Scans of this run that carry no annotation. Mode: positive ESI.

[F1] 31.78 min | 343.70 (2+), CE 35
LOW (up to 4%): 325.14
MID (4 to 15%): 326.24, 221.65
HIGH (15 to 50%): 217.16
TOP (over 50%): 442.27, 245.06

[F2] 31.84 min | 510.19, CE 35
LOW (up to 4%): 388.31, 388.94, 426.14, 244.03, 502.08
MID (4 to 15%): 492.18, 381.13, 501.26
HIGH (15 to 50%): 363.17, 448.01
TOP (over 50%): 466.24

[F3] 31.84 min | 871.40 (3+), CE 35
MID (4 to 15%): 786.15, 1046.72, 731.58, 881.80, 1139.28, 1096.80, 1059.85, 904.74, 1104.25, 1223.58, 850.39, 606.41, 693.30, 882.45, 1051.35, 946.73, 807.34, 694.18
HIGH (15 to 50%): 811.37, 784.12, 815.69, 996.00, 1103.14, 1222.75, 1188.07
TOP (over 50%): 995.18, 791.99, 1187.31

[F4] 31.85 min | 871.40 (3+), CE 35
LOW (up to 4%): 805.10, 1066.66, 1566.59, 636.05, 850.40, 1065.83
MID (4 to 15%): 785.96, 1222.51, 1046.46, 904.55, 1223.20, 1138.77, 847.94, 731.63, 693.64, 1050.57, 624.32, 1096.96, 881.89, 1047.81, 809.69
HIGH (15 to 50%): 815.66, 1103.30, 811.20, 784.03
TOP (over 50%): 995.16, 791.88, 1187.27

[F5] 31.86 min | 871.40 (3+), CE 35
MID (4 to 15%): 1102.88, 1050.69, 1046.42, 731.52, 1223.63, 624.30, 848.02, 785.95, 755.28, 805.18, 812.09, 1066.07, 785.14, 693.62, 1047.53, 1096.47
HIGH (15 to 50%): 815.74, 811.34, 784.16, 792.53, 1188.28, 996.15, 1103.66, 1222.81, 904.71
TOP (over 50%): 995.25, 791.87, 1187.33

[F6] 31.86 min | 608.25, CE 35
LOW (up to 4%): 265.01, 442.94
MID (4 to 15%): 554.00, 308.09
HIGH (15 to 50%): 572.11, 283.12
TOP (over 50%): 590.03

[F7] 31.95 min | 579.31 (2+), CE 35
LOW (up to 4%): 973.45, 570.23, 512.69
MID (4 to 15%): 478.29
TOP (over 50%): 487.34

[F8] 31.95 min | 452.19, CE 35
LOW (up to 4%): 164.96, 392.22
MID (4 to 15%): 133.07, 248.14, 150.95
HIGH (15 to 50%): 272.06, 434.14, 284.01, 254.06
TOP (over 50%): 290.15

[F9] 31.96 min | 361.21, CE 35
LOW (up to 4%): 212.12, 213.05, 118.96
MID (4 to 15%): 344.22, 343.13, 195.01, 228.04
TOP (over 50%): 230.03

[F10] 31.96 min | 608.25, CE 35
LOW (up to 4%): 247.15, 442.94, 571.39, 265.01
MID (4 to 15%): 308.11, 554.09
HIGH (15 to 50%): 572.13, 283.15
TOP (over 50%): 590.11

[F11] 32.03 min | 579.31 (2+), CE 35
LOW (up to 4%): 973.41, 570.38, 512.84
MID (4 to 15%): 478.28
TOP (over 50%): 487.31

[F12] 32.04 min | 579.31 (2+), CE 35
LOW (up to 4%): 973.55, 488.44
MID (4 to 15%): 570.42, 478.44
TOP (over 50%): 487.42

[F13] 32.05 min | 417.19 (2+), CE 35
LOW (up to 4%): 326.29, 619.33, 370.97, 556.11, 217.08
MID (4 to 15%): 490.32, 408.02, 278.22, 399.18, 344.18, 507.54
HIGH (15 to 50%): 201.15, 229.02
TOP (over 50%): 605.28

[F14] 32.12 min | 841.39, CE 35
LOW (up to 4%): 452.94, 822.71, 615.43, 298.19, 595.37
MID (4 to 15%): 694.37, 415.28, 380.86, 648.08, 470.21, 577.15, 451.85, 391.10, 462.13
HIGH (15 to 50%): 409.10, 676.26, 823.35, 338.10
TOP (over 50%): 480.15, 498.28, 344.22

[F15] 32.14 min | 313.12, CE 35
LOW (up to 4%): 132.97, 90.89, 219.06
MID (4 to 15%): 265.19, 294.94, 182.06, 103.92, 118.88
HIGH (15 to 50%): 149.87, 267.02
TOP (over 50%): 135.92, 296.11

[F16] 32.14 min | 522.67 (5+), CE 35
LOW (up to 4%): 397.43, 490.44, 861.65, 547.06, 625.71, 761.29, 767.18, 671.58, 513.46
MID (4 to 15%): 790.51, 495.30, 431.46, 504.35, 395.77, 481.15, 505.33, 576.40, 477.22, 496.50, 595.61, 282.21
HIGH (15 to 50%): 613.39, 617.91, 706.10, 608.95, 600.09
TOP (over 50%): 673.74, 641.33

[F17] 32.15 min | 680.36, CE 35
LOW (up to 4%): 512.16, 440.40, 547.31, 618.30, 406.12, 213.08, 671.11, 661.60
MID (4 to 15%): 424.31, 432.25, 662.32, 278.13, 644.40, 565.27
HIGH (15 to 50%): 450.23
TOP (over 50%): 468.22

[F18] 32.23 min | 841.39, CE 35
LOW (up to 4%): 391.10, 577.34, 822.63, 470.29, 595.37, 462.29
MID (4 to 15%): 415.31, 648.05, 298.16, 380.97, 486.18
HIGH (15 to 50%): 409.11, 676.26, 694.27, 338.18, 823.36
TOP (over 50%): 480.22, 498.26, 344.26

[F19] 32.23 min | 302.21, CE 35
MID (4 to 15%): 199.14, 213.10
TOP (over 50%): 227.03

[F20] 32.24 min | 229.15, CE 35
LOW (up to 4%): 69.92
MID (4 to 15%): 85.92
TOP (over 50%): 115.85

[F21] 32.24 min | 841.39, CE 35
LOW (up to 4%): 629.27, 615.31, 452.11, 453.25, 380.79, 363.07, 462.28
MID (4 to 15%): 499.22, 677.28, 410.23, 345.24, 415.32, 823.04, 695.26, 648.14, 577.14, 470.24, 824.21, 298.14, 339.19
HIGH (15 to 50%): 409.09, 676.17, 481.18, 338.12, 694.33
TOP (over 50%): 480.12, 498.22, 344.20

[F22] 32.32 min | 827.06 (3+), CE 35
LOW (up to 4%): 893.43, 338.01, 1158.02, 1062.79, 918.26
MID (4 to 15%): 480.15, 1027.20, 409.05, 1059.69
TOP (over 50%): 991.73

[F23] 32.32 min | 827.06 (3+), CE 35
LOW (up to 4%): 1157.47, 1062.54, 1027.62
MID (4 to 15%): 480.15, 1026.98, 409.10, 1059.44, 338.22, 893.48
HIGH (15 to 50%): 992.06
TOP (over 50%): 991.46

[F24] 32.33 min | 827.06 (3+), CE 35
LOW (up to 4%): 918.24, 1062.61, 481.15, 751.98, 1028.09, 982.57, 344.25
MID (4 to 15%): 409.09, 1059.87, 338.18, 1157.75, 893.70
HIGH (15 to 50%): 480.18, 1027.18
TOP (over 50%): 992.13, 991.52

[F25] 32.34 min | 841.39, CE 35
LOW (up to 4%): 648.27, 369.18, 577.40, 363.25
MID (4 to 15%): 694.37, 823.09, 470.33, 415.09, 380.80, 391.30, 298.12
HIGH (15 to 50%): 676.26, 409.08, 338.16
TOP (over 50%): 480.08, 498.23, 344.25

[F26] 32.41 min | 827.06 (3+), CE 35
LOW (up to 4%): 1059.35, 1059.95, 893.37, 1158.06, 1062.75, 894.02
MID (4 to 15%): 1027.17, 480.15, 409.16, 338.11
TOP (over 50%): 991.68

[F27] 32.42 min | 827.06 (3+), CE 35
LOW (up to 4%): 338.20, 893.67, 1062.62
MID (4 to 15%): 1027.01, 480.22, 409.19, 1059.54, 1157.63
TOP (over 50%): 991.57

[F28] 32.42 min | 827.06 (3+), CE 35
LOW (up to 4%): 1157.85, 893.62, 1062.64
MID (4 to 15%): 992.59, 1027.25, 480.14, 409.06, 1059.65, 338.06
TOP (over 50%): 991.72

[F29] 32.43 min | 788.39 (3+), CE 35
LOW (up to 4%): 878.62, 1111.22, 1027.14, 719.00, 933.06
MID (4 to 15%): 1075.55, 977.80, 1076.28, 942.24, 610.37
HIGH (15 to 50%): 877.67, 741.36
TOP (over 50%): 717.60

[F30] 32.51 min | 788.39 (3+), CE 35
LOW (up to 4%): 610.29, 1027.21, 768.28, 1111.64
MID (4 to 15%): 977.77, 942.22
HIGH (15 to 50%): 741.27, 877.71, 1075.76
TOP (over 50%): 717.61

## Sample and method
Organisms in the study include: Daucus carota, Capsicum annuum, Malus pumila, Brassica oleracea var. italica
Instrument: LTQ-FT (Thermo Fisher Scientific)
Run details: isolate: KDRI2022_SE62_KP009; organism: Capsicum annuum; tissue: fruit
Study: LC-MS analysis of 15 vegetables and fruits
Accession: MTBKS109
